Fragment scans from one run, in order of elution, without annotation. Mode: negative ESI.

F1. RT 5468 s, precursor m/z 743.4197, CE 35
(725.5380 | 1), (724.8515 | 2), (707.6348 | 2), (699.1746 | 2), (695.4908 | 1), (683.4576 | 1), (665.1517 | 9), (639.0521 | 1), (507.3876 | 100), (505.3429 | 2), (489.2833 | 1), (487.3391 | 3), (483.4052 | 5), (465.1329 | 1), (415.3448 | 3), (413.1938 | 5), (412.2228 | 2), (391.3353 | 2), (279.2372 | 14), (255.2861 | 13), (249.2805 | 1)

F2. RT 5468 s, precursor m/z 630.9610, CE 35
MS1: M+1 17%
(615.2563 | 13), (597.1695 | 25), (596.5187 | 19), (589.2689 | 45), (587.4462 | 57), (585.4056 | 37), (584.2354 | 16), (572.4481 | 12), (571.6997 | 22), (570.5182 | 11), (567.3729 | 14), (563.1708 | 50), (551.9953 | 12), (544.8423 | 13), (544.1600 | 19), (448.4736 | 27), (431.2218 | 13), (412.3328 | 12), (403.4559 | 15), (381.2402 | 28), (369.0264 | 29), (358.0322 | 23), (331.1106 | 34), (291.2151 | 20), (280.9690 | 100), (280.2375 | 13), (268.9499 | 28), (199.0045 | 56)

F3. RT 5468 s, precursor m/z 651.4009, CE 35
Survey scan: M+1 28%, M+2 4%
(643.3005 | 3), (634.5283 | 19), (633.8169 | 31), (627.1520 | 3), (622.0894 | 3), (616.3799 | 4), (609.4166 | 10), (608.1877 | 7), (607.3151 | 5), (606.4677 | 15), (604.9823 | 3), (598.0613 | 4), (594.5173 | 3), (591.5842 | 14), (556.1849 | 4), (550.4370 | 3), (536.5718 | 14), (505.3145 | 4), (466.3624 | 3), (459.2846 | 3), (454.3977 | 26), (453.2821 | 42), (412.0499 | 8), (395.1336 | 4), (255.3162 | 46), (242.7663 | 3), (216.2045 | 29), (215.2303 | 100)

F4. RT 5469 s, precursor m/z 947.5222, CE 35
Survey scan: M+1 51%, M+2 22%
(929.9930 | 54), (929.1599 | 39), (912.3203 | 26), (903.4418 | 63), (890.9691 | 34), (883.1238 | 50), (880.9892 | 17), (859.5607 | 49), (845.2907 | 48), (787.4549 | 100), (771.6697 | 23), (765.3594 | 60), (617.7107 | 45)

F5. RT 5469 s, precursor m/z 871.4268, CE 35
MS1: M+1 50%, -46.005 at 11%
(852.4273 | 3), (827.3458 | 15), (825.9985 | 4), (825.3304 | 100), (824.7256 | 11), (810.5657 | 4), (808.6929 | 5), (803.8661 | 5), (803.0504 | 3), (787.0246 | 12), (781.6114 | 9), (762.9189 | 13), (745.0845 | 4), (743.4047 | 7), (736.1485 | 5), (701.1844 | 5), (605.1106 | 5), (598.9172 | 5), (593.1865 | 16), (592.0793 | 24), (577.3923 | 7), (575.3859 | 8), (483.3001 | 4), (475.5198 | 5), (459.6990 | 9), (397.2766 | 8), (383.3111 | 6), (357.3057 | 23)

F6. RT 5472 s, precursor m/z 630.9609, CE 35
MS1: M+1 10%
(615.9468 | 9), (613.2598 | 28), (612.3925 | 32), (610.8845 | 21), (601.1468 | 21), (599.0906 | 20), (597.7034 | 22), (587.2938 | 11), (586.4130 | 34), (585.4041 | 43), (584.4427 | 13), (581.2668 | 9), (558.5724 | 9), (547.0327 | 9), (528.8384 | 20), (480.9893 | 20), (447.3050 | 11), (431.0364 | 10), (381.0789 | 100), (370.0453 | 10), (369.2180 | 23), (330.7708 | 44), (319.0412 | 18), (281.1405 | 49), (268.9722 | 36), (240.2622 | 10), (218.9816 | 33), (199.2097 | 28)

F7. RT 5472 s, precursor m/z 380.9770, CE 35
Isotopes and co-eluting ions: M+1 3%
(363.1725 | 100), (362.3394 | 32), (345.3168 | 9), (339.2482 | 14), (337.3996 | 94), (335.2988 | 8), (334.6653 | 9), (330.9939 | 5), (321.2902 | 24), (297.2231 | 18), (293.1882 | 8), (285.2709 | 8), (283.2457 | 13), (279.2069 | 8), (275.2899 | 6), (268.1432 | 15), (267.1750 | 7), (266.0912 | 7), (249.1191 | 20), (239.1665 | 12), (235.1141 | 5), (231.0059 | 44), (229.2229 | 6), (216.1925 | 5), (168.8950 | 8), (121.8800 | 5), (118.9110 | 8), (113.0170 | 8)

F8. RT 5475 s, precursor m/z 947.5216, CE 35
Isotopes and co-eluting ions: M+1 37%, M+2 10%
(929.4688 | 63), (928.7923 | 62), (919.5657 | 44), (911.4464 | 76), (903.5456 | 79), (901.6358 | 39), (886.7182 | 36), (829.7225 | 27), (828.9883 | 18), (811.4859 | 31), (733.5466 | 21), (707.8108 | 100), (701.4158 | 27), (669.3055 | 57), (644.2381 | 45), (620.7887 | 27), (485.4382 | 15), (431.4225 | 12)

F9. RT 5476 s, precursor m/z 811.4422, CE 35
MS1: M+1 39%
(793.3513 | 19), (792.1838 | 8), (790.9276 | 15), (779.5340 | 13), (777.4532 | 100), (775.2932 | 17), (767.0568 | 10), (763.8988 | 8), (751.0789 | 12), (743.4339 | 33), (735.4894 | 6), (733.6519 | 16), (726.6683 | 6), (713.1307 | 9), (691.9127 | 10), (637.7003 | 5), (611.8856 | 8), (551.0631 | 6), (541.1050 | 6), (533.2650 | 10), (517.0650 | 7), (513.2467 | 8), (473.2737 | 5), (399.1283 | 8), (277.2667 | 81), (271.2101 | 8), (253.2533 | 15), (237.1065 | 34)

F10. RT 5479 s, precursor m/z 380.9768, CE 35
(365.2881 | 24), (363.2951 | 100), (362.3211 | 15), (360.9469 | 7), (353.2299 | 11), (338.3388 | 10), (337.4022 | 55), (336.7248 | 7), (331.3120 | 5), (321.3367 | 6), (319.3872 | 6), (318.3466 | 5), (315.0095 | 3), (309.3753 | 4), (307.2309 | 6), (301.8090 | 7), (297.3142 | 9), (293.2235 | 6), (292.2344 | 3), (283.0073 | 3), (256.1464 | 3), (251.1471 | 4), (249.2078 | 5), (237.2501 | 5), (215.9817 | 3), (181.1406 | 3), (169.1542 | 4), (118.9444 | 12)

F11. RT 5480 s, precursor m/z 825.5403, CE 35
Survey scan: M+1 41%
(807.4399 | 2), (805.0042 | 6), (789.4514 | 6), (782.1574 | 1), (781.2408 | 2), (779.2540 | 3), (765.4570 | 100), (761.5244 | 1), (693.3994 | 2), (653.8194 | 1), (593.2070 | 1), (554.7693 | 1), (366.3104 | 1)

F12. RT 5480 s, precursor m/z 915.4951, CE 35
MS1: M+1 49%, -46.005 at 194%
(897.6636 | 100), (896.8040 | 18), (885.7299 | 59), (871.8598 | 19), (870.8019 | 13), (866.8602 | 27), (812.0139 | 41), (753.0502 | 21), (723.2880 | 28), (721.6451 | 53), (703.7406 | 37), (679.0459 | 19), (633.6195 | 19), (562.0333 | 28), (475.2156 | 56), (399.4659 | 16), (297.0620 | 20)

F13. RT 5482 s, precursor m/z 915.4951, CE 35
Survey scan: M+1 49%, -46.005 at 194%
(898.7161 | 27), (879.9503 | 63), (872.5908 | 41), (871.8487 | 100), (856.4714 | 46), (848.3464 | 15), (796.4197 | 26), (568.1614 | 29)

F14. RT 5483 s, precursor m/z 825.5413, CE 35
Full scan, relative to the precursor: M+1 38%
(806.8389 | 2), (805.1122 | 4), (791.5722 | 1), (788.9283 | 2), (779.3553 | 2), (778.5237 | 1), (767.9664 | 4), (765.3637 | 100), (741.2709 | 2), (739.2172 | 1), (693.1132 | 3), (676.6398 | 1), (675.6078 | 2), (568.4875 | 2), (564.7437 | 2), (518.9393 | 2), (505.5513 | 1), (481.4952 | 3), (293.0789 | 2)

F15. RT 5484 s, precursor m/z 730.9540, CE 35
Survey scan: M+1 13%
(729.4527 | 15), (713.6522 | 35), (712.6240 | 16), (694.4304 | 17), (687.6597 | 13), (684.3791 | 59), (666.4382 | 100), (665.1351 | 23), (662.4136 | 26), (642.2007 | 14), (626.3463 | 27), (614.4463 | 30), (606.0250 | 17), (582.2090 | 18), (558.6133 | 13), (531.0889 | 29), (473.2228 | 14), (451.6512 | 21), (435.3007 | 25), (433.0278 | 17), (398.3937 | 28), (381.0970 | 47), (331.0497 | 55), (318.9411 | 18), (281.0544 | 88), (279.2960 | 73), (230.9604 | 18), (218.9830 | 29)

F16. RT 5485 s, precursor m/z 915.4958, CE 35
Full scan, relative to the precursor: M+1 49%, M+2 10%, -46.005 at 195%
(898.8312 | 71), (896.8484 | 32), (872.0352 | 100), (868.8030 | 54), (856.4097 | 31), (829.2120 | 42), (770.5922 | 24), (703.4299 | 26), (628.6390 | 82), (606.1519 | 93), (604.2128 | 59), (572.3657 | 29), (289.3074 | 64)

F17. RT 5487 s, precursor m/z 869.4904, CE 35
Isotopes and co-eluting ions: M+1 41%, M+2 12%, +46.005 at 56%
(852.4134 | 8), (823.0725 | 7), (812.2403 | 16), (783.1086 | 6), (676.1468 | 28), (675.2728 | 46), (658.2156 | 63), (657.2706 | 23), (656.6172 | 25), (610.0078 | 24), (609.2803 | 42), (598.4179 | 12), (592.2836 | 90), (591.3693 | 100), (589.6230 | 9), (566.3397 | 11), (415.2578 | 13), (412.3374 | 9), (398.2604 | 18), (397.1489 | 42), (380.1744 | 20), (379.2175 | 46), (319.0811 | 8), (305.0081 | 8), (287.1796 | 18), (278.2181 | 37), (277.1981 | 26), (276.1237 | 10)

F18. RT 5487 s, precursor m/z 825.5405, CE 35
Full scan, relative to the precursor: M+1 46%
(811.3841 | 1), (807.4710 | 1), (805.1251 | 2), (788.9405 | 2), (781.6009 | 2), (780.9133 | 2), (779.4374 | 2), (765.5046 | 100), (761.0137 | 2), (728.2971 | 1), (722.9239 | 2), (682.1313 | 2), (679.3473 | 2), (544.7072 | 2), (537.1040 | 2), (503.2785 | 1)

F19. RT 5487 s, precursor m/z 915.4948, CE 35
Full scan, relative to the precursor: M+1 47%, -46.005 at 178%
(896.2432 | 18), (870.2003 | 41), (861.8839 | 53), (848.3834 | 35), (832.0133 | 36), (805.5270 | 25), (772.0251 | 100), (743.5528 | 65), (732.3853 | 41), (693.1484 | 38), (431.3353 | 18), (310.3348 | 65)

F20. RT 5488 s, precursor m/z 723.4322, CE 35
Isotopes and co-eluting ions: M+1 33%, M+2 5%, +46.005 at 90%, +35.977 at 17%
(718.2880 | 17), (705.0443 | 100), (689.4916 | 40), (678.9488 | 77), (669.7093 | 18), (665.5481 | 23), (662.9138 | 17), (661.7823 | 16), (618.7988 | 29), (606.0347 | 13), (579.1760 | 16), (564.9838 | 17), (511.5931 | 27), (489.4044 | 15), (487.7470 | 19), (484.2219 | 14), (483.3705 | 17), (479.4440 | 16), (469.3393 | 38), (463.4047 | 23), (447.2346 | 16), (445.4127 | 24), (443.3844 | 32), (325.1487 | 14), (282.9473 | 13), (279.1786 | 14), (257.2032 | 17), (255.1938 | 59)

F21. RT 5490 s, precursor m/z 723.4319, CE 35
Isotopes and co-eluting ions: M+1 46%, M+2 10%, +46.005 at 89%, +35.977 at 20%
(707.6509 | 30), (706.7562 | 17), (705.2350 | 100), (687.5807 | 12), (679.1113 | 61), (677.5319 | 9), (662.1386 | 10), (649.4579 | 24), (624.6833 | 8), (620.4385 | 11), (607.1944 | 20), (603.7460 | 11), (519.6254 | 9), (513.3107 | 8), (485.3054 | 10), (484.5671 | 15), (483.3668 | 24), (469.4335 | 21), (463.3203 | 10), (457.9191 | 23), (442.9525 | 10), (429.2255 | 10), (394.1625 | 18), (393.2391 | 9), (315.3597 | 9), (277.2299 | 16), (256.2881 | 42), (255.2542 | 42)

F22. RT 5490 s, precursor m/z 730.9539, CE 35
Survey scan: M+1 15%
(713.6141 | 57), (712.6243 | 24), (711.9562 | 24), (701.9857 | 17), (685.1766 | 22), (684.4741 | 55), (673.0074 | 26), (671.0309 | 23), (666.5328 | 38), (653.3801 | 22), (650.9431 | 23), (641.1138 | 31), (640.2559 | 14), (627.4937 | 14), (592.9466 | 14), (571.5343 | 15), (531.0729 | 44), (501.3605 | 13), (480.8173 | 74), (470.9225 | 29), (469.1219 | 27), (450.0854 | 13), (431.1559 | 35), (381.1885 | 84), (341.3074 | 16), (281.0614 | 100), (268.9699 | 16), (265.2106 | 16)

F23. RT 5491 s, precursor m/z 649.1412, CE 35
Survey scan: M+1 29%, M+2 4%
(639.3766 | 6), (631.6663 | 15), (630.8975 | 11), (629.1395 | 3), (620.9903 | 2), (613.3774 | 4), (611.2715 | 7), (609.0984 | 3), (605.2163 | 100), (603.7356 | 2), (603.0021 | 4), (601.0784 | 3), (594.5123 | 3), (591.8102 | 2), (591.0832 | 2), (587.4861 | 6), (585.3118 | 2), (569.5112 | 2), (552.0042 | 2), (532.5534 | 2), (509.7979 | 1), (503.1959 | 1), (485.1297 | 3), (423.0800 | 1), (417.4983 | 2), (399.1712 | 2), (377.3516 | 3), (367.2948 | 4)

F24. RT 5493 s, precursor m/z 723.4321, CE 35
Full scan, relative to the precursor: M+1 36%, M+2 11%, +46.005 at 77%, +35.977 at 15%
(705.3109 | 100), (693.3955 | 11), (687.2061 | 30), (680.3489 | 10), (679.1010 | 67), (677.2404 | 11), (663.4958 | 16), (655.1299 | 9), (639.4564 | 11), (617.5544 | 10), (605.8867 | 8), (605.2428 | 10), (588.8198 | 11), (561.6782 | 19), (484.6753 | 11), (479.1153 | 18), (475.0878 | 13), (469.5505 | 30), (462.3822 | 10), (392.3369 | 11), (345.9684 | 13), (293.2242 | 22), (277.2999 | 17), (261.2230 | 8), (257.2612 | 12), (255.2881 | 41), (227.2735 | 20), (211.0271 | 10)

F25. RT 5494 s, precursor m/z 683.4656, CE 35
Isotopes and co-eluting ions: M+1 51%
(668.7530 | 3), (665.2739 | 15), (655.9060 | 2), (647.2126 | 8), (644.7043 | 3), (639.2136 | 4), (625.4442 | 2), (623.3968 | 3), (607.0475 | 4), (595.3290 | 2), (590.6298 | 3), (578.7217 | 3), (519.3427 | 5), (512.2455 | 2), (511.2907 | 3), (453.1812 | 3), (429.4185 | 3), (423.3254 | 18), (421.4264 | 3), (414.9446 | 3), (413.1288 | 4), (341.3337 | 5), (279.2440 | 13), (277.8183 | 3), (277.2124 | 100), (255.2177 | 53), (253.2402 | 5), (251.0893 | 2)

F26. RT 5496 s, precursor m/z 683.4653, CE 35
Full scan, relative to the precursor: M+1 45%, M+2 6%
(666.4609 | 2), (665.3925 | 3), (662.9171 | 4), (653.4601 | 2), (645.4214 | 6), (642.8408 | 3), (639.3116 | 5), (636.9742 | 2), (623.2072 | 1), (622.4456 | 2), (611.7238 | 5), (595.7723 | 2), (582.0800 | 2), (579.2866 | 2), (563.4028 | 3), (485.6818 | 2), (467.2375 | 2), (466.0616 | 2), (457.3690 | 2), (449.3331 | 4), (423.3886 | 13), (411.3248 | 3), (393.2635 | 2), (281.1502 | 2), (279.2191 | 12), (277.2470 | 100), (255.3101 | 34), (253.2197 | 6)

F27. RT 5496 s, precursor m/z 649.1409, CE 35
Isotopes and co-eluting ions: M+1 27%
(631.6645 | 20), (630.9739 | 10), (621.1562 | 3), (615.3680 | 3), (613.4258 | 3), (606.0158 | 5), (605.1857 | 100), (602.7567 | 9), (595.8431 | 3), (589.4676 | 7), (588.8658 | 5), (587.5499 | 2), (580.8513 | 5), (571.5941 | 5), (560.3045 | 7), (547.4233 | 3), (521.3597 | 6), (482.0994 | 4), (415.3696 | 3), (391.2942 | 3), (390.1279 | 3), (348.1984 | 4), (341.3066 | 2), (329.2559 | 3), (327.3035 | 4), (297.0981 | 2), (279.3058 | 5), (235.9306 | 2)

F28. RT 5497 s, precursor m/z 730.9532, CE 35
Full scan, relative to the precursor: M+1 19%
(715.5282 | 31), (713.2917 | 64), (712.3095 | 100), (709.2901 | 18), (695.7034 | 32), (686.4322 | 21), (684.9533 | 24), (684.2927 | 28), (680.1862 | 23), (666.4198 | 78), (647.2007 | 13), (645.4811 | 12), (641.4723 | 15), (640.1281 | 42), (597.3047 | 12), (594.8110 | 22), (582.3303 | 13), (580.9782 | 20), (559.0399 | 16), (530.9136 | 55), (515.9530 | 19), (431.0833 | 22), (419.2378 | 19), (381.0776 | 19), (331.1220 | 33), (281.2051 | 36), (269.0904 | 31), (219.0365 | 18)

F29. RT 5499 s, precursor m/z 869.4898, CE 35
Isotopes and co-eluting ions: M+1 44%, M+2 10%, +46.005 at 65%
(853.6226 | 20), (844.3293 | 10), (825.1917 | 19), (799.4460 | 11), (793.6520 | 12), (785.9492 | 14), (716.7181 | 11), (677.4453 | 13), (658.8188 | 11), (658.1804 | 21), (610.9811 | 47), (609.9137 | 28), (605.3463 | 21), (593.2968 | 100), (592.2266 | 17), (591.2361 | 15), (575.3597 | 15), (572.3260 | 10), (500.4655 | 11), (423.4979 | 15), (417.2348 | 12), (415.4918 | 8), (399.2203 | 65), (398.1763 | 77), (397.2084 | 67), (381.3837 | 51), (379.1658 | 24), (305.2530 | 19)

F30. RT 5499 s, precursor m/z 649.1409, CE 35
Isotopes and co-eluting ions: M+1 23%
(645.5690 | 3), (639.3413 | 2), (631.4266 | 11), (630.7151 | 7), (621.7971 | 3), (611.1406 | 3), (605.1391 | 100), (603.4795 | 4), (602.4905 | 9), (591.2597 | 4), (589.7358 | 2), (589.1356 | 5), (587.7274 | 6), (586.8389 | 8), (573.4350 | 2), (565.5820 | 2), (559.4224 | 2), (548.3669 | 5), (544.9062 | 3), (543.3615 | 5), (518.3124 | 4), (507.4409 | 7), (483.2988 | 3), (481.8787 | 4), (410.4195 | 3), (391.3107 | 3), (327.1339 | 5), (311.0994 | 3)

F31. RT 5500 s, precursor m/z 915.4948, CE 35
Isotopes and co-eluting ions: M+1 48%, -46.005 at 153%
(899.9621 | 85), (896.9332 | 54), (888.7676 | 37), (883.9130 | 31), (880.8969 | 100), (876.6523 | 68), (873.3332 | 18), (871.1802 | 48), (859.2008 | 30), (854.9568 | 32), (829.0859 | 45), (815.4579 | 72), (779.8892 | 79), (771.1965 | 75), (711.3625 | 26), (705.8259 | 30), (649.9517 | 39), (529.2221 | 35), (515.1797 | 26), (488.9999 | 41), (443.0082 | 22), (393.1859 | 41), (279.2540 | 37)

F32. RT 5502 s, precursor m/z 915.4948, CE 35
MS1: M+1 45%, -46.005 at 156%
(899.4608 | 57), (890.1356 | 30), (874.1343 | 33), (873.1281 | 20), (855.5085 | 43), (841.3427 | 33), (837.0544 | 76), (823.5510 | 91), (774.1509 | 25), (768.6813 | 30), (763.6640 | 90), (749.1668 | 50), (727.2332 | 28), (625.7046 | 47), (603.2274 | 25), (586.1492 | 33), (539.6396 | 40), (514.1554 | 52), (492.8982 | 36), (455.0684 | 100)

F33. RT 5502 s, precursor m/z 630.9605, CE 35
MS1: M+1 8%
(613.3319 | 37), (612.3823 | 40), (610.9301 | 44), (601.7656 | 32), (597.3916 | 37), (594.3340 | 29), (587.1927 | 81), (585.6346 | 41), (584.7743 | 56), (570.2967 | 15), (567.1719 | 40), (563.2927 | 81), (556.5121 | 20), (544.3865 | 23), (538.1762 | 22), (509.3574 | 20), (507.2790 | 20), (445.3209 | 15), (401.7117 | 20), (380.9236 | 75), (369.0688 | 30), (366.4258 | 18), (331.1949 | 100), (319.0533 | 51), (297.2138 | 25), (281.1479 | 91), (280.1737 | 20), (269.1429 | 28)

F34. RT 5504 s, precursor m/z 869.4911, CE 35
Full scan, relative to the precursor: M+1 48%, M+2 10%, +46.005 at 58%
(852.7803 | 30), (831.2023 | 10), (827.7091 | 12), (825.3230 | 16), (786.5499 | 14), (677.3769 | 52), (676.1689 | 16), (659.0715 | 32), (658.1783 | 31), (657.2849 | 21), (636.8862 | 10), (611.2875 | 29), (610.1396 | 39), (609.3362 | 10), (593.2086 | 100), (592.2294 | 46), (591.4102 | 66), (519.7522 | 22), (473.3449 | 16), (445.5278 | 19), (399.1569 | 33), (398.2454 | 66), (397.1719 | 53), (380.3383 | 12), (379.2098 | 30), (307.2466 | 16), (279.3483 | 40), (278.1945 | 13)

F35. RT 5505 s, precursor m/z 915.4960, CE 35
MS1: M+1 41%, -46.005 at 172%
(875.7298 | 54), (872.5079 | 35), (855.4558 | 100), (833.1065 | 49), (829.2379 | 87), (813.5605 | 20), (800.7763 | 44), (785.3652 | 40), (753.2177 | 26), (605.1254 | 17)

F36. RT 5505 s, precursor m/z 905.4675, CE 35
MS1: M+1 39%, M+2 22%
(887.6331 | 4), (886.2072 | 3), (869.2109 | 100), (860.7702 | 2), (859.9420 | 2), (847.8586 | 4), (831.5278 | 2), (776.4313 | 1), (753.0087 | 3), (722.5214 | 4), (694.0639 | 2), (689.5536 | 2), (686.9594 | 1), (679.5040 | 6), (675.2476 | 3), (657.0745 | 9), (643.2070 | 2), (609.0335 | 16), (591.1346 | 17), (579.4286 | 3), (560.9436 | 3), (539.5121 | 3), (495.1011 | 4), (487.2535 | 3), (397.2673 | 13), (379.0908 | 5), (377.3373 | 4), (277.3373 | 1)

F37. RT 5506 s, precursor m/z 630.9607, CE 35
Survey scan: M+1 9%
(613.3967 | 54), (612.4242 | 100), (601.6918 | 27), (596.6721 | 33), (595.3010 | 33), (592.9523 | 38), (589.1519 | 41), (587.3945 | 61), (585.2821 | 30), (583.9775 | 62), (577.6553 | 30), (569.8727 | 26), (563.0751 | 96), (550.2998 | 24), (486.7957 | 19), (447.2656 | 19), (446.1675 | 22), (431.0430 | 72), (381.0930 | 96), (358.3691 | 19), (341.0732 | 37), (331.7817 | 30), (331.0875 | 82), (319.0638 | 27), (297.3348 | 47), (281.0252 | 88), (280.2354 | 20), (279.3156 | 25)

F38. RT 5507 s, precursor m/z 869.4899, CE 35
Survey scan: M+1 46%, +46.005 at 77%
(851.8023 | 6), (835.6880 | 1), (806.3253 | 1), (729.3505 | 2), (725.0021 | 2), (675.1005 | 31), (657.0825 | 25), (609.1902 | 46), (591.1823 | 100), (565.0042 | 2), (453.4980 | 1), (443.3802 | 2), (415.1406 | 9), (397.1697 | 66), (379.0946 | 54), (360.9814 | 1), (319.0937 | 2), (305.0943 | 4), (301.0414 | 3), (287.0406 | 2), (277.2812 | 37), (259.0574 | 1), (253.1769 | 1)

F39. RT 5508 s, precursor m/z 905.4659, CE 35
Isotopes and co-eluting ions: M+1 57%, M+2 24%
(885.9987 | 8), (871.3627 | 1), (869.1981 | 100), (859.4330 | 2), (841.0871 | 6), (827.1579 | 2), (793.7631 | 2), (774.7031 | 3), (756.9496 | 3), (753.6401 | 1), (721.0306 | 1), (697.6257 | 2), (693.9753 | 2), (675.3021 | 10), (657.0695 | 16), (644.1026 | 4), (609.1404 | 20), (595.7036 | 5), (591.4016 | 14), (590.7962 | 11), (587.4424 | 1), (546.4059 | 2), (415.3901 | 3), (406.8749 | 4), (397.2158 | 4), (378.9290 | 11), (345.2136 | 2), (277.3006 | 10)

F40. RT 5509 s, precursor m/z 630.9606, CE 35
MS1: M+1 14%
(613.5328 | 100), (612.3484 | 76), (602.9320 | 43), (599.1861 | 44), (591.3716 | 13), (585.0820 | 32), (571.5394 | 44), (570.6994 | 15), (563.3214 | 70), (562.1409 | 25), (553.3998 | 34), (547.1554 | 19), (539.9106 | 23), (530.6017 | 27), (501.2349 | 15), (483.3711 | 24), (477.4490 | 17), (461.1289 | 22), (402.1541 | 15), (381.0731 | 15), (331.0249 | 39), (329.1765 | 33), (319.3442 | 28), (307.3720 | 14), (281.0314 | 83), (269.0439 | 13), (266.8704 | 17), (199.2073 | 31)

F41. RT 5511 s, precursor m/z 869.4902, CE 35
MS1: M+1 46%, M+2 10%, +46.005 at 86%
(851.6486 | 2), (848.9293 | 2), (767.5438 | 1), (675.0350 | 35), (657.1015 | 41), (656.4709 | 4), (609.3024 | 43), (608.6847 | 3), (591.2391 | 100), (581.4102 | 2), (565.4395 | 3), (563.3062 | 1), (547.3029 | 1), (499.2029 | 2), (481.1476 | 3), (443.3134 | 2), (429.4271 | 1), (415.1579 | 12), (397.1282 | 80), (379.1334 | 52), (361.1021 | 2), (323.1727 | 1), (319.0621 | 2), (308.9396 | 2), (305.1798 | 4), (287.0699 | 4), (277.3227 | 38)

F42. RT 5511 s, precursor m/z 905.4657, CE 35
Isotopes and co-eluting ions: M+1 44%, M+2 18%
(887.3455 | 3), (886.0369 | 11), (871.7842 | 2), (869.2620 | 100), (865.9726 | 3), (861.2933 | 5), (846.7593 | 1), (842.6517 | 4), (836.9134 | 2), (827.7581 | 4), (825.5789 | 2), (817.4261 | 3), (799.1276 | 3), (791.5125 | 5), (693.7999 | 2), (675.0595 | 7), (657.1266 | 16), (621.5312 | 2), (609.1400 | 20), (591.2720 | 43), (574.4429 | 4), (516.7806 | 3), (397.1361 | 10), (379.1817 | 12), (339.2654 | 2), (288.9305 | 3), (279.0981 | 1), (277.3440 | 4)

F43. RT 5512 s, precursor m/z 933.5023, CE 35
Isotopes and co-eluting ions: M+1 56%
(914.9338 | 71), (905.6067 | 42), (852.6531 | 71), (846.8768 | 42), (805.0056 | 55), (791.6660 | 46), (776.3359 | 100), (757.2895 | 67), (650.9655 | 58), (559.3937 | 59), (557.4589 | 75), (381.0480 | 62), (317.2964 | 82)

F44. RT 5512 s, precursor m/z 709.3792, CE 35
(691.7796 | 2), (691.1281 | 3), (664.7482 | 2), (663.2895 | 11), (662.6651 | 4), (645.0141 | 1), (624.9465 | 2), (579.0862 | 1), (537.4053 | 2), (485.2918 | 1), (447.2170 | 14), (430.9100 | 1), (429.3063 | 2), (281.3310 | 3), (279.2341 | 100), (249.1207 | 3)

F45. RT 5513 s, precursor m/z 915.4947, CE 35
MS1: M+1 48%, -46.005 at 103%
(911.8138 | 20), (895.5582 | 57), (872.1744 | 15), (869.4274 | 100), (867.7632 | 18), (855.7961 | 13), (835.5274 | 30), (834.5919 | 18), (827.3605 | 15), (811.7565 | 48), (795.1497 | 31), (766.7286 | 30), (739.5188 | 23), (709.5713 | 13), (701.8723 | 86), (543.6711 | 72), (401.2873 | 34)

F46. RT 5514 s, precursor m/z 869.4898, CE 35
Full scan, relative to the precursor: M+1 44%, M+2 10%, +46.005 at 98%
(851.3940 | 5), (836.8002 | 1), (835.3362 | 2), (825.4891 | 1), (765.0944 | 1), (675.1071 | 34), (657.0821 | 45), (609.2930 | 40), (591.1526 | 100), (547.5237 | 2), (428.9789 | 2), (415.2314 | 16), (397.2106 | 72), (379.2037 | 50), (361.1507 | 4), (305.0713 | 6), (287.2099 | 5), (269.0129 | 1)

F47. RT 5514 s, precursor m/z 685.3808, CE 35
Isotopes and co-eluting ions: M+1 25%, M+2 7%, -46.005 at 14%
(669.7451 | 3), (667.3085 | 24), (651.4643 | 6), (642.5729 | 4), (638.9857 | 17), (625.5720 | 8), (620.9906 | 27), (516.2515 | 4), (513.1409 | 16), (508.3409 | 4), (474.5659 | 3), (459.3017 | 3), (446.1970 | 7), (441.3965 | 3), (431.2051 | 11), (423.7900 | 14), (409.0900 | 3), (406.1161 | 3), (393.1864 | 3), (361.3313 | 4), (326.3645 | 3), (279.2841 | 20), (278.3048 | 23), (277.2597 | 100), (257.2046 | 4), (256.2247 | 3), (254.2908 | 4), (253.2323 | 5)

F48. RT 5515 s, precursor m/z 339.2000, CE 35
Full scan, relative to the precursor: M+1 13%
(323.2638 | 4), (321.3681 | 41), (320.3159 | 1), (311.2411 | 2), (309.2848 | 2), (297.2348 | 2), (295.2990 | 18), (294.2228 | 2), (293.1702 | 1), (281.3258 | 3), (279.3261 | 4), (275.2820 | 10), (267.3027 | 1), (255.0255 | 4), (253.1671 | 1), (225.0911 | 3), (211.1425 | 2), (198.0747 | 12), (197.1173 | 2), (185.1237 | 2), (184.0423 | 9), (182.9707 | 100), (169.9733 | 3)

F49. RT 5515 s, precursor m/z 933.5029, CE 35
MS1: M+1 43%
(915.4493 | 22), (914.1819 | 68), (912.9071 | 88), (892.8201 | 53), (888.9888 | 96), (886.9435 | 25), (873.0844 | 79), (869.9719 | 70), (860.4763 | 57), (831.3226 | 74), (815.7994 | 49), (787.4920 | 100), (769.7840 | 84), (756.9384 | 52), (737.3031 | 28), (673.0909 | 31), (671.1788 | 57), (373.2119 | 55)

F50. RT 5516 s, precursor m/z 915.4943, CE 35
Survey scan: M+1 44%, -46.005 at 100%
(897.5942 | 72), (871.7417 | 48), (869.6816 | 21), (869.0448 | 100), (837.0292 | 25), (827.7351 | 39), (723.0457 | 45), (713.5593 | 43), (616.7676 | 39), (606.8022 | 31), (511.3757 | 36), (488.1498 | 61)

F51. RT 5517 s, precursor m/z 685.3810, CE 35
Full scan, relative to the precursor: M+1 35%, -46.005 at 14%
(667.5193 | 18), (651.5893 | 4), (641.3643 | 4), (639.0952 | 13), (635.4624 | 2), (626.4471 | 4), (625.1644 | 3), (621.1102 | 18), (612.2825 | 4), (598.7051 | 3), (583.4372 | 2), (571.0814 | 3), (554.3084 | 3), (545.1422 | 5), (523.3972 | 3), (513.0252 | 23), (449.6660 | 9), (423.4306 | 3), (397.3290 | 2), (382.4157 | 4), (343.3747 | 4), (339.1559 | 3), (280.2180 | 3), (277.2941 | 100), (256.2050 | 12), (254.2176 | 7), (253.2240 | 9), (244.9951 | 5)

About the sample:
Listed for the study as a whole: Petroselinum crispum, blank sample
Mass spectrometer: LTQ-FT (Thermo Fisher Scientific)
This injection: tissue: shoot; cultivar: Paramount; treatment: greenhouse grown, 15N labeled
Data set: LC-MS analysis of parsley
